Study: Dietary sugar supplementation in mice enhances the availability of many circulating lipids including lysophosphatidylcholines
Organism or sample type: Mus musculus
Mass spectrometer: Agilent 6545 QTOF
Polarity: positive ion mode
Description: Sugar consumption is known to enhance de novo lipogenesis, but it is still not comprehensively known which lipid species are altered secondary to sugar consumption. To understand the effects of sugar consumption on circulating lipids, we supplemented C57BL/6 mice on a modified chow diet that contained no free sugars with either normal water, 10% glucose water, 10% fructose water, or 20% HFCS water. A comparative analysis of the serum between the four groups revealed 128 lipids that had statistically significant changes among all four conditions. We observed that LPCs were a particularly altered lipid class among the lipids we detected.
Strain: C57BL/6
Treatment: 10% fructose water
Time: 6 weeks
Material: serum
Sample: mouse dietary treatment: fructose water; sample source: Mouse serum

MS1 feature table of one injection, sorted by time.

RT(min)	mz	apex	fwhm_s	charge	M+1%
12.69	418.9	2.0e3	21	-	-
12.69	623.6	1.5e3	4	1	48
12.69	352.9	8.5e2	7	-	-
12.69	615.6	7.9e2	4	-	-
12.69	434.8	7.1e2	7	-	-
12.69	550.9	5.9e2	6	-	-
12.69	412.9	5.8e2	8	-	-
12.69	356.4	5.5e2	6	-	-
12.69	456.8	5.3e2	16	-	-
12.69	457.3	5.3e2	4	-	-
12.70	329.2	1.0e3	5	-	-
12.70	408.3	9.3e2	8	-	-
12.70	435.3	8.5e2	6	-	-
12.70	792.8	7.4e2	7	-	-
12.70	968.8	5.0e2	8	-	-
12.70	836.8	4.4e2	52	-	-
12.70	473.3	4.3e2	5	-	-
12.71	616.8	1.3e3	7	-	-
12.71	302.2	9.2e2	6	-	-
12.71	276.3	8.1e2	6	-	-
12.71	214.9	7.2e2	7	-	-
12.71	1094.7	6.2e2	10	-	-
12.71	323.2	4.7e2	5	-	-
12.71	816.6	3.9e2	5	-	-
12.71	384.3	3.6e2	6	-	-
12.72	638.8	8.5e2	57	-	-
12.72	307.3	7.1e2	4	-	-
12.72	1012.7	3.8e2	8	-	-
12.72	990.7	3.6e2	4	-	-
12.73	256.3	1.9e3	9	1	29
12.73	594.8	1.5e3	7	-	-
12.73	671.6	1.4e3	3	1	49
12.73	280.3	1.3e3	11	-	-
12.73	202.9	1.2e3	20	-	-
12.73	1095.1	9.4e2	8	-	-
12.73	236.9	8.0e2	8	-	-
12.73	610.8	5.7e2	6	-	-
12.73	654.8	3.8e2	8	-	-
12.74	284.3	1.5e3	8	-	-
12.74	383.3	9.1e2	9	-	-
12.74	748.8	4.6e2	13	-	-
12.74	440.9	1.7e3	79	-	-
12.74	377.3	6.8e2	9	-	-
12.74	660.8	5.9e2	35	-	-
12.74	641.6	5.1e2	2	-	-
12.75	1095.4	5.5e2	8	-	-
12.77	594.8	9.5e2	9	-	-
12.77	593.6	5.8e2	3	-	-
12.77	617.6	4.2e2	5	-	-
12.78	552.5	1.2e3	3	-	-
12.78	616.5	4.8e2	25	-	-
12.79	171.2	6.0e2	2	-	-
12.80	199.2	6.8e2	8	-	-
12.80	181.2	6.3e2	8	-	-
12.80	593.6	4.6e2	6	-	-
12.81	291.3	1.1e3	6	-	-
12.81	536.4	6.1e2	6	1	51
12.82	227.2	8.5e2	7	-	-
12.82	223.2	5.4e2	6	-	-
12.83	177.2	7.6e2	8	-	-
12.83	514.3	6.9e2	7	-	-
12.83	422.3	4.5e2	8	-	-
12.83	219.2	3.8e2	5	-	-
12.84	552.5	2.1e3	5	1	38
12.84	153.1	9.9e2	8	-	-
12.84	163.1	9.3e2	4	-	-
12.84	167.1	7.7e2	6	-	-
12.84	195.2	7.1e2	7	-	-
12.84	251.2	6.7e2	6	-	-
12.84	237.2	4.8e2	7	-	-
12.84	383.4	1.0e3	7	-	-
12.84	265.3	5.8e2	15	-	-
12.84	297.3	5.5e2	8	-	-
12.84	205.2	4.7e2	6	-	-
12.84	296.3	3.9e2	6	-	-
12.85	304.3	1.1e3	9	-	-
12.85	209.2	7.8e2	6	-	-
12.85	151.1	3.6e2	5	-	-
12.86	242.9	2.1e3	295	-	-
12.87	191.2	5.5e2	7	-	-
12.87	425.4	3.7e2	5	-	-
12.89	617.6	3.9e2	2	-	-
12.89	286.9	4.0e2	21	-	-
12.91	660.6	4.7e2	42	-	-
12.91	484.4	4.3e2	53	-	-
12.91	716.4	4.2e2	62	-	-
12.92	616.5	4.5e2	14	-	-
12.94	411.4	5.8e2	6	-	-
12.94	451.4	4.5e2	6	-	-
12.94	440.4	3.5e2	11	-	-
12.97	456.8	3.8e2	17	-	-
13.00	594.8	7.1e2	19	-	-
13.01	792.8	3.9e2	13	-	-
13.03	513.4	7.0e2	4	-	-
13.03	508.5	1.2e3	6	-	-
13.04	304.3	5.2e2	11	-	-
13.04	420.3	4.4e2	4	-	-
13.07	705.2	7.6e2	6	-	-
13.07	509.5	4.3e2	6	-	-
13.08	730.2	9.2e2	4	1	69
